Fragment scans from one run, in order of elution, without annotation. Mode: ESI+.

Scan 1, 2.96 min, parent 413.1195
{"data": [[84.0808,1602],[85.0656,1777],[99.0440,1448],[107.0855,1796],[123.0819,1672],[125.0960,2444],[126.0927,1788],[127.1133,1947],[209.1203,1410],[413.1204,10000]]}

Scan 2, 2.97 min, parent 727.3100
{"data": [[81.0335,543],[123.0440,693],[151.0388,3289],[152.0425,392],[168.1018,941],[180.1018,1602],[181.0491,556],[293.1845,890],[303.0851,10000],[304.0884,1718]]}

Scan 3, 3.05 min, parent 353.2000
{"data": [[83.0855,310],[99.0440,396],[107.0491,369],[125.0959,379],[126.0912,487],[136.0758,1005],[164.0703,10000],[165.0740,1226],[182.0811,7812],[183.0848,1085]]}

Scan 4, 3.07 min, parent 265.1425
{"data": [[81.0700,3853],[85.0648,5132],[93.0698,5815],[95.0855,4233],[99.0440,6147],[109.0649,4382],[123.0804,5195],[162.0910,5469],[206.0810,5645],[265.1458,10000]]}

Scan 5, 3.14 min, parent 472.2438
{"data": [[89.0596,747],[124.0756,585],[168.0653,522],[180.1017,10000],[181.1052,1078],[303.1690,2839],[304.1722,643],[347.1595,2472],[348.1629,569],[472.2440,388]]}

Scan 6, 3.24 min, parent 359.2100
{"data": [[69.0701,6982],[83.0855,9272],[93.0699,5747],[97.1011,5933],[99.0440,9092],[125.0976,8364],[143.0702,10000],[167.0704,9263],[181.0859,6846],[209.1568,5869]]}

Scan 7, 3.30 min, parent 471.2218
{"data": [[123.0803,373],[125.0960,546],[166.0863,395],[180.1016,1164],[227.0888,572],[301.1524,388],[345.1440,10000],[346.1474,5020],[347.1522,931],[471.2191,6987]]}

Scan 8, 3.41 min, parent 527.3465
{"data": [[70.0653,10000],[71.0686,367],[89.0604,255],[112.0869,4199],[113.0916,258],[137.0611,250],[180.1045,756],[181.0517,240],[510.3286,240],[527.3519,1301]]}

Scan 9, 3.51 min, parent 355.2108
{"data": [[81.0699,5523],[83.0856,7068],[93.0696,5191],[97.1012,4976],[107.0866,5382],[111.0803,5449],[125.0960,9559],[137.0597,8331],[203.0704,6757],[327.1216,10000]]}

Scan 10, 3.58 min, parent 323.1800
{"data": [[81.0700,9454],[93.0707,8665],[95.0857,9508],[97.0647,8587],[107.0867,8244],[109.0649,8119],[123.0803,8033],[125.0962,8728],[180.1043,10000],[307.1895,8220]]}

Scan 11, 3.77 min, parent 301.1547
{"data": [[81.0700,1232],[95.0854,1268],[124.0759,1711],[125.0962,1094],[137.0598,8262],[141.0913,1912],[180.1018,6260],[243.1488,3342],[273.1592,1631],[301.1586,10000]]}

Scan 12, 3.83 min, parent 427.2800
{"data": [[59.0495,7239],[71.0494,5180],[81.0700,5834],[97.0645,5079],[99.0439,10000],[107.0854,7968],[123.0805,6677],[125.0962,8582],[149.0959,5040],[209.1176,5285]]}

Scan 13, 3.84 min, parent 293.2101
{"data": [[81.0698,6914],[93.0699,7114],[95.0854,10000],[107.0853,7427],[119.0853,5308],[123.0803,5508],[149.0960,6475],[151.1116,6162],[168.1015,5415],[275.2036,8447]]}

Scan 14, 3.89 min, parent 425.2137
{"data": [[93.0698,6036],[95.0854,10000],[99.0450,7360],[107.0854,7842],[123.0806,7524],[125.0962,7856],[181.0843,7105],[183.1018,5963],[211.0972,5983],[301.1587,6089]]}

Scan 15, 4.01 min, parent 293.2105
{"data": [[81.0699,5580],[93.0697,5778],[95.0490,10000],[95.0854,5940],[107.0490,5617],[107.0855,4766],[121.1011,4833],[151.1116,7501],[163.1116,4607],[275.2040,5120]]}

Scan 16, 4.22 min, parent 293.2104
{"data": [[67.0545,3926],[93.0698,3762],[95.0854,4407],[107.0854,3562],[109.1011,3545],[149.0962,4280],[151.1117,3462],[275.1994,10000],[277.2194,4053],[293.2148,5991]]}

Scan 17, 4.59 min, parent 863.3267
{"data": [[137.0598,2092],[145.0285,3835],[146.0320,353],[151.0754,596],[175.0754,473],[177.0547,10000],[178.0580,1022],[189.0910,482],[203.1069,704],[285.1121,361]]}

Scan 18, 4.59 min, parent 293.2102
{"data": [[71.0858,3770],[81.0700,3789],[95.0491,4473],[95.0856,4707],[99.0803,3970],[109.1013,3503],[121.1013,3726],[151.1119,10000],[163.1117,3750],[275.2047,3640]]}

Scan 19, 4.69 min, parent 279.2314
{"data": [[67.0545,5908],[71.0858,3301],[81.0699,9546],[95.0854,10000],[99.0804,3796],[109.1011,4285],[123.1170,2922],[149.0233,4668],[204.0439,3237],[214.9231,2815]]}

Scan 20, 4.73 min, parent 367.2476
{"data": [[71.0863,1853],[81.0699,2379],[95.0855,2900],[97.1012,2408],[99.0807,2019],[107.0855,2208],[109.1021,1884],[125.0961,3723],[275.2034,1824],[367.2518,10000]]}

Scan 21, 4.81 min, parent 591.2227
{"data": [[125.0961,673],[137.0598,10000],[138.0632,908],[151.0753,1449],[175.0754,1963],[189.0912,2131],[203.1067,2510],[205.0496,2649],[227.1276,1194],[247.0597,3516]]}

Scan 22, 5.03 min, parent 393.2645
{"data": [[71.0858,1838],[81.0699,1792],[93.0699,1169],[95.0854,2085],[99.0803,1278],[107.0854,1179],[109.1024,1191],[125.0962,1836],[149.0235,1965],[393.2671,10000]]}

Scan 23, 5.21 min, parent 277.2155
{"data": [[67.0546,5479],[79.0543,4863],[81.0700,8784],[93.0698,10000],[95.0855,7031],[107.0855,6958],[121.1012,5508],[135.1169,6069],[149.0234,5508],[179.1431,4978]]}

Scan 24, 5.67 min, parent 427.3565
{"data": [[69.0701,4690],[81.0699,5103],[83.0855,3425],[93.0707,2673],[95.0854,3640],[97.1012,2184],[109.1012,2644],[165.0909,10000],[173.0963,3167],[409.3457,2278]]}

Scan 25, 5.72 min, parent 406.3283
{"data": [[57.0707,291],[71.0863,247],[95.0862,285],[109.1022,280],[283.2626,795],[284.2703,269],[360.3233,7480],[361.3270,2396],[362.3353,284],[406.3293,10000]]}

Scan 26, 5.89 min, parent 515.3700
{"data": [[233.1145,10000],[234.1182,1349],[249.0671,859],[305.1288,2913],[361.1921,8247],[362.1954,1497],[417.2547,3914],[418.2577,800],[473.3179,3013],[515.3715,3369]]}

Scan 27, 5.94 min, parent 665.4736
{"data": [[59.0612,709],[81.0705,803],[90.9770,898],[97.1016,732],[107.0867,816],[109.1019,1085],[167.1082,738],[211.0963,767],[523.3671,823],[665.4748,10000]]}

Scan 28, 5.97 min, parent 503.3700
{"data": [[89.0602,243],[219.0990,5264],[220.1054,665],[233.1144,7158],[234.1185,1260],[319.1459,198],[375.2090,1226],[431.2786,740],[487.3400,195],[503.3699,10000]]}

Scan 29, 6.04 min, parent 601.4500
{"data": [[177.0908,659],[233.0792,554],[317.1382,695],[317.1713,10000],[318.1748,2338],[319.1536,619],[319.1909,765],[345.2034,2559],[346.2125,652],[601.4478,3550]]}

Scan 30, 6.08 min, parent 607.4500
{"data": [[59.0610,768],[65.0424,496],[71.0861,592],[79.9291,506],[95.0858,1022],[99.8967,504],[123.0807,501],[546.2521,649],[593.3712,627],[607.4517,10000]]}

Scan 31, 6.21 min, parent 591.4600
{"data": [[59.0499,328],[123.0429,196],[184.8924,175],[307.1537,574],[307.1868,10000],[308.1903,1687],[446.9008,161],[455.2614,464],[456.2678,280],[591.4564,2837]]}

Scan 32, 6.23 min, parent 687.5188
{"data": [[59.0498,471],[62.9825,446],[90.9771,453],[403.1685,521],[403.2468,10000],[404.2504,2976],[405.2302,603],[417.2289,483],[678.4385,436],[687.5119,3394]]}

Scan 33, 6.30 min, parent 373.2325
{"data": [[90.9765,10000],[158.8016,278],[158.9653,336],[222.8330,278],[307.6737,316],[327.1914,748],[327.2260,7822],[328.2339,1089],[340.8493,320],[373.2350,2471]]}

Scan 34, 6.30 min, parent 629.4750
{"data": [[59.0500,517],[90.9772,1431],[158.9650,579],[261.1484,826],[317.1711,10000],[318.1810,2159],[333.1705,760],[345.2030,8281],[346.2055,2773],[629.4775,4478]]}

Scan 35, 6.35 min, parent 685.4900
{"data": [[57.0708,744],[261.1484,2144],[286.2166,789],[355.0750,754],[401.2304,10000],[402.2364,1606],[413.2462,3281],[414.2451,786],[655.4670,1169],[685.4847,5908]]}

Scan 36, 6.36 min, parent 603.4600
{"data": [[168.1904,695],[177.1293,904],[263.1663,2078],[307.1906,715],[317.1759,981],[318.1778,1404],[319.1868,10000],[320.1954,1263],[395.3711,1012],[603.4681,7314]]}

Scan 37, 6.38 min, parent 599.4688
{"data": [[81.0699,1081],[90.9765,1085],[95.0865,480],[158.9642,817],[226.9544,598],[317.1721,1140],[411.3618,10000],[412.3654,3552],[413.3755,496],[443.3581,586]]}

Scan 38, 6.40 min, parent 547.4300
{"data": [[74.0966,10000],[90.9774,468],[107.9675,359],[223.1336,497],[235.1338,1815],[263.1609,2303],[291.1952,557],[343.1877,422],[343.2209,1926],[547.4346,2688]]}

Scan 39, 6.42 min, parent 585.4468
{"data": [[81.0706,1017],[149.0974,325],[167.1080,545],[209.1170,1691],[275.1277,522],[301.1443,403],[301.1761,7788],[302.1796,1781],[519.2614,10000],[585.4492,2957]]}

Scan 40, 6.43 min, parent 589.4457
{"data": [[59.0613,226],[75.9634,205],[92.8618,256],[114.0935,281],[217.0792,246],[249.1116,459],[277.1441,604],[305.1762,1433],[589.4425,10000]]}

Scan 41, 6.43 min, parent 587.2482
{"data": [[114.0922,347],[240.9608,307],[275.1294,398],[302.1811,350],[303.1591,472],[305.1765,286],[315.1920,465],[519.2612,10000],[520.2652,3643],[546.1605,355]]}

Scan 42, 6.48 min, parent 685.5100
{"data": [[59.0498,544],[190.0758,553],[233.0780,778],[367.3543,533],[401.2294,10000],[402.2410,3157],[403.2467,1080],[404.3340,583],[519.2687,2144],[685.5103,3269]]}

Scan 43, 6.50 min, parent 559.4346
{"data": [[90.9773,426],[219.0997,1776],[220.1056,264],[232.8724,253],[233.1143,10000],[234.1214,1503],[514.9180,259],[519.2605,4988],[520.2736,1483],[538.0789,285]]}

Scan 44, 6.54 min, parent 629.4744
{"data": [[90.9774,900],[91.0582,207],[158.9650,259],[317.1371,467],[317.1716,10000],[318.1752,2279],[319.1838,235],[466.4393,232],[520.2747,216],[629.4743,2810]]}

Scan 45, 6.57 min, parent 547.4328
{"data": [[74.0970,1442],[90.9771,1265],[235.1299,10000],[236.1349,1316],[236.7933,400],[299.1976,608],[343.2279,3469],[344.2284,520],[345.2033,609],[547.4333,2925]]}

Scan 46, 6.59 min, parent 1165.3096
{"data": [[73.0472,1584],[91.0572,10000],[167.0576,1418],[237.0828,3943],[238.0836,1138],[299.0647,1285],[300.0661,1159],[301.0607,1318],[355.0736,1299],[357.0717,1553]]}

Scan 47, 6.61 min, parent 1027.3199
{"data": [[91.0580,181],[181.0722,335],[223.0661,193],[237.0570,569],[237.0788,10000],[238.0796,2571],[239.0800,1091],[299.0624,179],[311.0998,395],[706.5400,132]]}

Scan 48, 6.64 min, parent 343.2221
{"data": [[89.0597,699],[90.9774,2434],[102.0352,332],[107.9676,1693],[181.9510,417],[299.1998,1816],[343.2211,10000]]}

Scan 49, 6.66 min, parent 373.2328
{"data": [[90.9766,10000],[134.0735,260],[158.9657,328],[327.1911,715],[327.2261,8115],[328.2292,2288],[329.2475,364],[355.2401,276],[358.6537,269],[373.2370,1737]]}

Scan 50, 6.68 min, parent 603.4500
{"data": [[67.9448,635],[87.0446,757],[90.9771,1573],[177.1298,1670],[291.1953,788],[305.1755,1161],[319.1935,10000],[320.1936,1425],[587.6735,833]]}

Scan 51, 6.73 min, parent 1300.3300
{"data": [[73.0470,2590],[91.0572,10000],[167.0579,2201],[285.0135,2277],[299.0604,2487],[301.0633,1884],[355.0759,1938],[356.0759,2172],[357.0667,3259],[361.0329,1891]]}

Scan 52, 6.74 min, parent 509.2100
{"data": [[90.9765,8428],[120.8341,567],[142.9400,1823],[327.2260,10000],[328.2353,2363],[373.2325,7480],[374.2401,2234],[399.7130,547],[399.7749,574],[469.2815,581]]}

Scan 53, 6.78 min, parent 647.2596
{"data": [[90.9773,353],[142.9385,3352],[158.9649,186],[161.9904,185],[164.9204,10000],[232.9077,3687],[238.9272,204],[261.0112,205],[348.2709,213],[355.9407,202]]}

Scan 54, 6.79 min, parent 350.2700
{"data": [[90.9771,848],[107.0183,459],[139.9326,476],[206.0474,430],[283.0907,533],[304.2604,7295],[305.2657,1562],[311.1284,885],[311.2003,620],[350.2658,10000]]}

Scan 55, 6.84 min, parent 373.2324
{"data": [[90.9765,8809],[111.9483,212],[131.1153,209],[158.9650,296],[170.9671,290],[171.1134,222],[239.7274,212],[327.2260,10000],[328.2300,2131],[373.2379,2087]]}

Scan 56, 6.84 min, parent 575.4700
{"data": [[73.0291,2089],[89.0600,499],[90.9765,5713],[235.1089,655],[235.1299,10000],[236.1370,698],[327.2253,7666],[373.2326,8032],[445.9429,512],[575.4642,3953]]}

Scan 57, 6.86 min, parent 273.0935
{"data": [[50.9271,57],[56.9519,55],[62.9822,67],[90.9769,70],[107.0324,59],[150.1027,597],[201.1663,91],[203.1451,100],[233.0785,126],[273.0937,10000]]}

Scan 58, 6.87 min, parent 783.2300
{"data": [[58.0261,464],[90.9773,1064],[134.9845,529],[142.9391,1592],[149.8306,524],[164.9203,10000],[232.9077,6064],[339.3988,585],[685.8101,723]]}

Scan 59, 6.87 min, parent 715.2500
{"data": [[79.1076,416],[90.9772,508],[142.9404,1814],[164.9203,10000],[232.9076,3477],[300.8995,854],[305.7492,482],[313.3681,462],[382.3651,474],[431.2800,526]]}

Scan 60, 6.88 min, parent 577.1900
{"data": [[90.9766,6299],[142.9390,1476],[158.9667,612],[164.9204,9824],[327.2271,6626],[328.2365,2177],[373.2317,10000],[374.2408,740],[377.9339,524],[441.2227,597]]}

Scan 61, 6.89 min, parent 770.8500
{"data": [[90.9765,7642],[158.9640,7065],[226.9512,10000],[294.9431,1565],[334.8183,313],[362.9297,626],[492.5695,386],[704.1922,390]]}

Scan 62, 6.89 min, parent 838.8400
{"data": [[81.9600,429],[90.9765,5903],[120.0537,473],[142.9393,616],[158.9638,6221],[226.9510,10000],[294.9416,556],[362.9317,963],[385.2411,507],[775.3409,529]]}

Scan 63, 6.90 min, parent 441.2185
{"data": [[59.0612,1915],[62.9826,434],[90.9765,10000],[158.9659,750],[271.1560,539],[327.2265,9585],[328.2342,2544],[373.2326,9512],[374.2429,2489],[375.7756,509]]}

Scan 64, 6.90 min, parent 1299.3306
{"data": [[73.0474,2869],[91.0573,10000],[167.0574,1287],[299.0663,2969],[300.0636,1956],[355.0749,1387],[356.0751,1102],[357.0717,1428],[361.0283,939],[1111.2467,974]]}

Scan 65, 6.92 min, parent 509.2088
{"data": [[89.0602,562],[90.9765,10000],[142.9397,560],[158.9648,540],[254.2497,827],[327.2260,8877],[328.2355,2141],[344.7625,502],[373.2317,8335],[374.2426,2097]]}

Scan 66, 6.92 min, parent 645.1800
{"data": [[81.0343,594],[90.9765,6685],[109.9038,582],[142.9399,1017],[164.9204,6128],[232.9098,1327],[327.2264,7451],[328.2339,1232],[373.2327,10000],[374.2429,3057]]}

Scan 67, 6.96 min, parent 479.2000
{"data": [[57.0707,474],[64.0073,482],[64.0130,477],[76.9462,453],[90.9773,2551],[172.0925,531],[191.8520,557],[343.2220,10000],[344.2293,988],[345.2052,1001]]}

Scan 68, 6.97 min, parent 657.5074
{"data": [[93.0700,371],[130.1355,328],[193.0886,354],[244.7481,376],[317.1719,10000],[318.1752,2683],[467.3180,377],[657.5164,1951]]}

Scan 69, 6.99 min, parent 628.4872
{"data": [[50.0242,281],[90.9776,411],[128.1237,390],[281.3253,335],[301.1797,1132],[355.0768,576],[560.5014,10000],[561.5048,4880]]}

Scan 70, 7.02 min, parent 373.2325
{"data": [[70.0258,197],[90.9765,10000],[117.8502,216],[120.1365,243],[135.9920,227],[136.8369,250],[158.9657,296],[327.2263,8979],[328.2298,1848],[373.2367,1990]]}

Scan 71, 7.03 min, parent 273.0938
{"data": [[59.9052,56],[62.9824,74],[68.0740,57],[90.9774,76],[147.8777,55],[150.1024,473],[231.1016,66],[233.0779,95],[273.0937,10000]]}

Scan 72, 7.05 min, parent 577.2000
{"data": [[90.9765,7441],[327.2260,7803],[328.2353,836],[370.3372,590],[373.2325,10000],[374.2427,2900]]}

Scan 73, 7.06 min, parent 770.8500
{"data": [[90.9775,6831],[158.9662,7681],[192.1635,258],[226.9513,10000],[227.9591,294],[255.8346,251],[294.9376,1752],[362.9307,540],[430.9208,381],[592.0436,289]]}

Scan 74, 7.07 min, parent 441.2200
{"data": [[59.0610,1201],[71.0861,494],[90.9766,10000],[158.9660,675],[271.1536,616],[327.2263,9292],[328.2021,437],[328.2360,2258],[373.2321,8848],[374.2429,1722]]}

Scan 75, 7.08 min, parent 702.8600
{"data": [[90.9765,8735],[91.0576,184],[158.9639,6899],[159.9687,258],[226.9309,634],[226.9511,10000],[294.9373,1432],[355.0728,184],[362.9322,898],[486.0833,193]]}

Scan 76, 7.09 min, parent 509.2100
{"data": [[73.0289,391],[89.0603,516],[90.9766,7896],[153.1380,395],[158.9650,710],[327.2265,10000],[328.2339,1404],[373.2328,8301],[374.2416,1757],[489.4194,471]]}

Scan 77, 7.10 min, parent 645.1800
{"data": [[90.9764,5737],[164.9219,1132],[226.9524,867],[319.1905,949],[327.2268,7944],[328.2322,1118],[373.2325,10000],[374.2410,1490],[455.1810,701],[563.2676,742]]}

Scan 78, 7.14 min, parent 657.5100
{"data": [[90.9772,479],[181.9503,369],[184.9702,304],[216.8080,351],[228.2270,411],[317.1714,10000],[318.1805,1719],[604.9225,340],[620.1382,410],[657.5178,1588]]}

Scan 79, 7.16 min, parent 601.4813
{"data": [[90.9770,1209],[94.0376,541],[233.1147,10000],[234.1197,934],[456.7918,691]]}

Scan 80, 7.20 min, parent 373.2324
{"data": [[90.9765,10000],[158.9664,216],[182.9637,220],[188.7944,231],[193.0760,226],[255.8943,224],[327.2260,9644],[328.2303,3030],[373.2360,2673]]}

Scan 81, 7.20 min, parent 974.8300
{"data": [[70.9771,675],[90.9764,5200],[134.0094,654],[158.9637,7212],[164.9137,652],[226.9512,10000],[294.9428,1422],[362.9317,1387],[430.9226,817],[578.5482,815]]}

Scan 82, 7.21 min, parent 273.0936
{"data": [[62.9823,60],[88.0764,73],[90.9773,92],[150.1044,545],[232.0706,74],[233.0774,140],[273.0937,10000]]}

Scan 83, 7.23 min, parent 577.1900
{"data": [[90.9775,8032],[123.0080,617],[195.0289,637],[261.8583,593],[327.2258,8857],[328.2340,2227],[373.2314,10000],[374.2422,2810],[542.3792,630]]}

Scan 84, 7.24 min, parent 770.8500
{"data": [[90.9765,6948],[110.0721,183],[158.9639,7119],[172.1656,222],[226.9311,595],[226.9513,10000],[294.9366,1729],[362.9320,931],[430.9225,264]]}

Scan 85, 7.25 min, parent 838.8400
{"data": [[73.0292,380],[90.9764,5444],[158.9638,5181],[226.9512,10000],[294.9427,1317],[316.7679,355],[346.8806,336],[362.9336,1259],[430.9202,424],[779.5927,333]]}

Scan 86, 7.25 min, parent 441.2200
{"data": [[59.0612,1567],[60.9676,327],[80.9997,387],[90.9765,10000],[158.9657,742],[238.9544,429],[327.2261,9854],[328.2354,2417],[373.2328,9800],[374.2355,3123]]}

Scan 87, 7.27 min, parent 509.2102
{"data": [[57.9299,422],[73.0291,507],[86.9729,396],[90.9765,10000],[145.0994,454],[158.9657,737],[327.2262,9551],[328.2354,2490],[373.2327,8774],[374.2438,2181]]}

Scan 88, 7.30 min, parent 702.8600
{"data": [[90.9765,8125],[91.0578,165],[158.9638,7231],[206.9032,140],[226.9308,418],[226.9512,10000],[227.9579,560],[228.9570,141],[294.9375,1315],[362.9322,867]]}

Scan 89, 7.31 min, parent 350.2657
{"data": [[89.0609,595],[89.1097,492],[90.9773,1199],[227.9608,606],[283.0927,529],[304.2594,8311],[305.2685,890],[311.1284,2734],[350.2670,10000]]}

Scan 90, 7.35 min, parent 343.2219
{"data": [[66.0207,310],[78.0462,344],[89.0605,845],[90.9773,1836],[107.9677,1780],[129.8633,389],[159.1964,406],[299.2003,2021],[343.2222,10000]]}

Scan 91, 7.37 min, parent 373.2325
{"data": [[90.9765,10000],[102.8614,219],[240.0183,223],[245.0499,230],[327.2258,8174],[328.2294,1871],[329.2451,259],[343.9056,244],[356.1635,216],[373.2367,2267]]}

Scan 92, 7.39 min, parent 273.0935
{"data": [[90.9770,123],[150.1042,388],[233.0788,274],[273.0936,10000]]}

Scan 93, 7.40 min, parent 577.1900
{"data": [[90.9765,9414],[139.9476,529],[187.0541,519],[282.1283,576],[306.8192,569],[327.2259,9609],[328.2336,1909],[351.7289,539],[373.2319,10000],[374.2397,927]]}

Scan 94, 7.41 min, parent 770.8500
{"data": [[90.9765,6191],[158.9639,6313],[226.9309,549],[226.9512,10000],[227.9574,236],[255.0252,164],[294.9426,1014],[330.2536,187],[362.9306,781],[537.3422,179]]}

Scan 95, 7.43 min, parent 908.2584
{"data": [[73.0475,2374],[91.0573,10000],[167.0551,4673],[225.0459,3027],[239.0985,3899],[299.0603,4502],[355.0690,3464],[359.0354,2861],[360.0351,2520],[361.0327,2332]]}

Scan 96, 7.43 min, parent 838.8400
{"data": [[77.0936,216],[90.9765,5825],[158.9640,7568],[226.9511,10000],[294.9427,1162],[362.9336,1403],[680.5259,270]]}

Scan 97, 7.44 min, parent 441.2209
{"data": [[59.0611,2166],[90.9765,9717],[121.0656,428],[158.9654,475],[170.9666,470],[281.6927,436],[327.2262,10000],[328.2347,2411],[373.2321,6807],[374.2423,2061]]}

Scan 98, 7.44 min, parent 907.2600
{"data": [[73.0470,3315],[90.9765,5122],[91.0572,10000],[158.9639,5396],[167.0575,4429],[226.9515,8481],[239.0942,5645],[299.0604,6465],[355.0757,4712],[359.0269,4363]]}

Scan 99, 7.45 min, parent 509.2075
{"data": [[74.0146,304],[89.0602,338],[90.9765,7778],[158.9648,861],[235.7964,381],[327.2263,10000],[328.2350,1879],[373.2323,8438],[374.2407,1688]]}

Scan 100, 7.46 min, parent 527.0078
{"data": [[79.0363,670],[82.0424,612],[90.9773,3357],[120.9880,1022],[160.1595,629],[210.1059,659],[210.7606,619],[255.0578,10000],[255.0823,598],[345.0190,784]]}

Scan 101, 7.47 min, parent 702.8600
{"data": [[90.9765,7139],[158.9639,7163],[226.9309,499],[226.9512,10000],[227.9572,214],[294.9382,1190],[362.9272,847],[453.9344,132],[455.8887,133],[636.5994,147]]}

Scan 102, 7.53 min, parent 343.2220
{"data": [[90.9774,1758],[107.9672,881],[210.7582,400],[253.8165,368],[299.1701,394],[299.2004,1688],[316.8856,357],[318.9966,382],[336.6620,376],[343.2213,10000]]}

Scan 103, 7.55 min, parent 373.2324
{"data": [[63.0746,186],[90.9766,10000],[134.9234,210],[158.9661,370],[327.2261,9785],[328.2297,2375],[346.1400,232],[355.6959,229],[373.2361,2483]]}

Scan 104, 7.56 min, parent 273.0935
{"data": [[150.1027,516],[203.1439,73],[232.1575,77],[233.0790,245],[273.0936,10000]]}

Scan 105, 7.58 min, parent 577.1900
{"data": [[90.9765,7817],[158.9655,1122],[327.2265,6680],[328.2358,3198],[373.2324,10000],[374.2421,2686],[405.1628,579],[471.5010,718],[508.1180,649],[545.2130,660]]}

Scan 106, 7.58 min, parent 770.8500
{"data": [[72.9470,186],[90.9765,6475],[158.9639,5225],[226.9310,530],[226.9511,10000],[261.0563,229],[294.9376,1427],[362.9318,810],[430.9193,401],[643.4834,222]]}

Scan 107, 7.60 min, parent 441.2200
{"data": [[59.0611,2041],[61.9969,294],[90.9765,9849],[158.9652,664],[271.1562,522],[327.2262,10000],[328.2352,2227],[373.2325,7695],[374.2422,1976]]}

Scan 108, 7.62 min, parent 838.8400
{"data": [[73.0291,373],[90.9765,7285],[158.9639,6533],[226.9513,10000],[294.9432,1594],[362.9332,1261],[367.6936,330],[428.9275,426],[470.8719,287],[517.0438,302]]}

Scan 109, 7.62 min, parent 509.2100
{"data": [[90.9766,8271],[93.0269,451],[103.9602,477],[158.9650,805],[327.2259,9971],[328.2347,2961],[373.2326,10000],[374.2420,2147],[436.2766,561]]}

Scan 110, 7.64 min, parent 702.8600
{"data": [[90.9765,7417],[158.9639,7163],[159.9686,118],[226.9513,10000],[227.9581,384],[294.9383,1373],[362.9258,634],[430.9191,135]]}

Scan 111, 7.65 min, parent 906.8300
{"data": [[90.9765,4937],[158.9639,5874],[159.9693,142],[184.0750,157],[226.9305,566],[226.9512,10000],[227.9580,327],[294.9378,1120],[362.9254,1327],[430.9123,784]]}

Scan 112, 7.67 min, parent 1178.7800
{"data": [[69.0454,194],[90.9765,3137],[158.9638,4597],[226.9310,482],[226.9512,10000],[227.9571,223],[294.9423,837],[362.9247,1351],[430.9224,778],[498.9073,195]]}

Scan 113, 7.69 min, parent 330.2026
{"data": [[83.0604,839],[124.0869,7559],[125.0709,473],[125.0906,571],[148.0869,1396],[165.1133,6436],[166.0973,1995],[166.1163,590],[207.1239,10000],[208.1273,1407]]}

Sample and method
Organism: Homo sapiens
Mass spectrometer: Q Exactive
Preparation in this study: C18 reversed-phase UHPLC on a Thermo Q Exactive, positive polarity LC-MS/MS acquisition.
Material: feces
Method: C18 RP-UHPLC, positive mode, Q Exactive
Data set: ONR HumanStudy
